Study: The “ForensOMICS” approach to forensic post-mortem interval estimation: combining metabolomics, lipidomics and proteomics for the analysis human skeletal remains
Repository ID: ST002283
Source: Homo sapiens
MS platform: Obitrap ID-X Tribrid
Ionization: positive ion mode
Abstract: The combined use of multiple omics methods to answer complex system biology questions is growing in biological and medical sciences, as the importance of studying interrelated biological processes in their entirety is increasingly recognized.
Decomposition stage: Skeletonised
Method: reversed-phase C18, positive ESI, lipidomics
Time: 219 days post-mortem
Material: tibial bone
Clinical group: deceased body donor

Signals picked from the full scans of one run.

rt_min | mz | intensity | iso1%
1.59 | 464.3731 | 1.9e5 | -
1.59 | 598.3721 | 1.8e5 | -
1.59 | 487.7905 | 1.6e5 | -
1.59 | 755.4663 | 1.6e5 | -
1.59 | 555.3527 | 7.4e5 | 59
1.59 | 533.3399 | 5.8e5 | 56
1.59 | 401.2619 | 3.7e5 | -
1.59 | 878.6392 | 3.6e5 | -
1.59 | 1168.8472 | 3.3e5 | 50
1.59 | 872.5403 | 2.6e5 | -
1.59 | 880.6140 | 2.6e5 | -
1.59 | 489.8162 | 2.1e5 | -
1.60 | 784.4890 | 5.8e5 | 44
1.60 | 1124.8214 | 3.2e5 | -
1.60 | 780.4577 | 3.2e5 | -
1.60 | 370.7358 | 3.1e5 | -
1.60 | 637.3954 | 2.0e5 | 58
1.61 | 740.4625 | 7.6e5 | 41
1.61 | 692.4053 | 7.2e5 | 37
1.61 | 736.4317 | 4.8e5 | 47
1.61 | 828.5148 | 3.4e5 | 53
1.61 | 571.3554 | 3.3e5 | 88
1.61 | 593.3683 | 3.0e5 | 55
1.61 | 615.3818 | 2.6e5 | -
1.61 | 902.6261 | 2.6e5 | -
1.61 | 379.2492 | 2.5e5 | -
1.61 | 824.4837 | 2.2e5 | -
1.61 | 443.2726 | 2.1e5 | -
1.61 | 888.1098 | 2.0e5 | -
1.61 | 423.7772 | 2.0e5 | -
1.61 | 946.1519 | 1.9e5 | -
1.61 | 1036.6237 | 1.8e5 | -
1.61 | 822.5717 | 1.8e5 | -
1.61 | 421.2594 | 1.7e5 | -
1.62 | 604.3531 | 7.3e5 | 27
1.62 | 527.3296 | 6.0e5 | 49
1.62 | 483.3035 | 5.6e5 | -
1.62 | 560.3267 | 5.5e5 | -
1.62 | 549.3423 | 4.6e5 | 51
1.62 | 516.3007 | 3.3e5 | -
1.62 | 392.7492 | 2.1e5 | -
1.62 | 548.3642 | 1.9e5 | -
1.62 | 1059.9801 | 1.8e5 | -
1.62 | 504.3376 | 1.6e5 | -
1.63 | 505.3167 | 4.9e5 | 57
1.64 | 461.2907 | 4.4e5 | -
1.64 | 472.2751 | 2.1e5 | -
1.66 | 816.4936 | 4.1e5 | 56
1.66 | 439.2775 | 3.8e5 | 47
1.66 | 483.8053 | 3.4e5 | -
1.66 | 372.2596 | 2.3e5 | -
1.66 | 416.2854 | 2.1e5 | -
1.66 | 948.5718 | 1.8e5 | -
1.67 | 371.2278 | 4.4e5 | -
1.67 | 393.2102 | 4.1e5 | -
1.67 | 437.2354 | 3.7e5 | -
1.67 | 860.5195 | 3.0e5 | 37
1.67 | 481.2614 | 2.8e5 | -
1.67 | 417.2644 | 2.4e5 | -
1.67 | 461.7923 | 2.3e5 | -
1.67 | 525.2877 | 2.0e5 | -
1.67 | 402.2696 | 1.9e5 | -
1.68 | 728.4416 | 7.8e5 | 40
1.68 | 684.4156 | 6.1e5 | 37
1.68 | 772.4673 | 4.9e5 | 43
1.68 | 844.3863 | 3.4e5 | 61
1.68 | 801.3686 | 2.2e5 | 74
1.68 | 733.4519 | 2.2e5 | -
1.68 | 490.3212 | 1.9e5 | -
1.68 | 1059.4784 | 1.7e5 | -
1.69 | 689.4257 | 6.6e5 | 57
1.69 | 930.4233 | 2.5e5 | 177
1.69 | 1016.4603 | 2.2e5 | 118
1.70 | 887.4050 | 2.6e5 | 105
1.70 | 973.4419 | 2.3e5 | 96
1.71 | 640.3894 | 5.6e5 | 35
1.71 | 711.4389 | 3.1e5 | 96
1.71 | 733.9546 | 1.7e5 | -
1.72 | 667.4130 | 7.9e5 | 66
1.72 | 1096.6595 | 6.3e5 | 56
1.72 | 490.1971 | 5.9e5 | 25
1.72 | 468.2490 | 5.8e5 | 29
1.72 | 1053.6369 | 5.5e5 | -
1.72 | 596.3634 | 5.4e5 | 33
1.72 | 1140.6851 | 4.3e5 | 63
1.72 | 552.3374 | 4.0e5 | 22
1.72 | 1184.7108 | 3.3e5 | 52
1.72 | 508.3115 | 2.9e5 | -
1.72 | 443.3344 | 2.7e5 | -
1.72 | 355.1977 | 2.0e5 | -
1.72 | 517.3707 | 1.9e5 | -
1.72 | 531.3863 | 1.8e5 | -
1.72 | 845.3892 | 1.8e5 | -
1.73 | 452.2539 | 2.3e5 | -
1.74 | 492.3120 | 5.0e5 | -
1.74 | 663.4586 | 2.0e5 | -
1.74 | 539.7178 | 1.7e5 | -
1.75 | 1054.6391 | 2.1e5 | -
1.75 | 763.4704 | 2.0e5 | -
1.75 | 464.2851 | 1.9e5 | -
1.75 | 923.6359 | 1.8e5 | -
1.75 | 483.8784 | 1.8e5 | -
1.76 | 764.4701 | 3.8e5 | -
1.76 | 482.7952 | 1.9e5 | -
1.77 | 438.7693 | 3.2e5 | -
1.77 | 487.3605 | 1.9e5 | -
1.78 | 719.4433 | 5.7e5 | 68
1.78 | 632.8956 | 1.7e5 | -
1.79 | 829.5289 | 3.8e5 | -
1.79 | 741.9586 | 3.4e5 | -
1.79 | 851.5413 | 2.7e5 | -
1.79 | 470.2984 | 4.3e5 | -
1.79 | 360.1495 | 4.2e5 | 32
1.79 | 460.7829 | 3.2e5 | -
1.79 | 443.2328 | 1.6e5 | -
1.80 | 688.4382 | 4.3e5 | -
1.80 | 448.2859 | 2.5e5 | -
1.80 | 765.4723 | 2.2e5 | -
1.80 | 720.4447 | 1.9e5 | -
1.80 | 779.4884 | 1.7e5 | -
1.81 | 807.5163 | 6.3e5 | 69
1.81 | 519.3758 | 3.8e5 | -
1.81 | 522.8311 | 3.4e5 | -
1.81 | 672.4441 | 3.1e5 | 52
1.81 | 425.2694 | 2.1e5 | -
1.81 | 598.4182 | 2.0e5 | -
1.81 | 844.5847 | 1.9e5 | -
1.81 | 627.1011 | 1.8e5 | -
1.81 | 793.4885 | 1.7e5 | -
1.82 | 719.9669 | 5.7e5 | 77
1.82 | 837.2079 | 5.4e5 | 65
1.82 | 698.4334 | 4.0e5 | -
1.82 | 439.3320 | 3.8e5 | 47
1.82 | 593.0875 | 2.2e5 | -
1.82 | 852.0425 | 1.9e5 | -
1.83 | 741.4777 | 7.6e5 | 89
1.83 | 697.4516 | 6.9e5 | -
1.83 | 785.5034 | 6.5e5 | 72
1.83 | 765.3820 | 3.1e5 | -
1.83 | 778.4852 | 2.9e5 | -
1.83 | 734.4595 | 2.5e5 | 56
1.83 | 865.5948 | 2.3e5 | -
1.83 | 923.6336 | 1.8e5 | -
1.83 | 512.8138 | 1.7e5 | -
1.85 | 771.4740 | 2.3e5 | 98
1.85 | 793.9893 | 2.1e5 | -
1.85 | 993.7472 | 1.8e5 | -
1.86 | 880.6141 | 2.1e5 | -
1.86 | 742.4827 | 2.0e5 | -
1.87 | 719.4653 | 7.9e5 | -
1.87 | 705.9377 | 7.8e5 | -
1.87 | 1156.6967 | 7.4e5 | 60
1.87 | 697.9548 | 5.6e5 | -
1.87 | 727.4492 | 5.5e5 | 71
1.87 | 844.0836 | 3.5e5 | -
1.87 | 957.4958 | 3.4e5 | -
1.87 | 705.0116 | 3.3e5 | -
1.87 | 636.7793 | 3.2e5 | -
1.87 | 366.2067 | 3.2e5 | 39
1.87 | 1001.5216 | 3.1e5 | -
1.87 | 764.4960 | 2.9e5 | -
1.87 | 913.4688 | 2.6e5 | -
1.87 | 1081.7995 | 2.5e5 | -
1.87 | 1169.8516 | 2.2e5 | -
1.87 | 487.3604 | 2.0e5 | -
1.87 | 531.3867 | 2.0e5 | -
1.87 | 804.5656 | 1.9e5 | -
1.87 | 356.3522 | 1.7e5 | -
1.87 | 835.6208 | 1.6e5 | -
1.87 | 616.9588 | 1.6e5 | -
1.88 | 762.4902 | 6.2e5 | -
1.88 | 402.2277 | 3.0e5 | -
1.88 | 869.4430 | 2.7e5 | -
1.88 | 1008.7377 | 2.3e5 | -
1.88 | 591.3869 | 2.3e5 | -
1.88 | 793.0629 | 1.9e5 | -
1.88 | 443.3366 | 1.9e5 | -
1.89 | 653.4274 | 4.3e5 | 77
1.89 | 698.4547 | 2.2e5 | -
1.90 | 500.3172 | 7.2e5 | -
1.90 | 675.4395 | 6.1e5 | 55
1.90 | 480.2955 | 5.9e5 | 31
1.90 | 631.4137 | 3.5e5 | 65
1.90 | 749.9634 | 3.5e5 | -
1.90 | 436.2693 | 2.6e5 | -
1.90 | 490.8005 | 2.0e5 | -
1.90 | 684.9275 | 1.8e5 | -
1.90 | 587.3880 | 1.8e5 | -
1.90 | 924.6407 | 1.8e5 | -
1.91 | 814.1648 | 2.1e5 | -
1.92 | 357.1469 | 3.0e5 | -
1.92 | 519.0418 | 2.9e5 | -
1.92 | 504.3674 | 2.0e5 | -
1.92 | 662.9142 | 2.0e5 | -
1.92 | 963.6596 | 2.2e5 | -
1.94 | 574.8625 | 3.1e5 | -
1.94 | 832.5162 | 2.0e5 | -
1.94 | 778.0082 | 1.9e5 | -
1.94 | 403.3683 | 1.9e5 | -
1.95 | 696.4430 | 7.0e5 | -
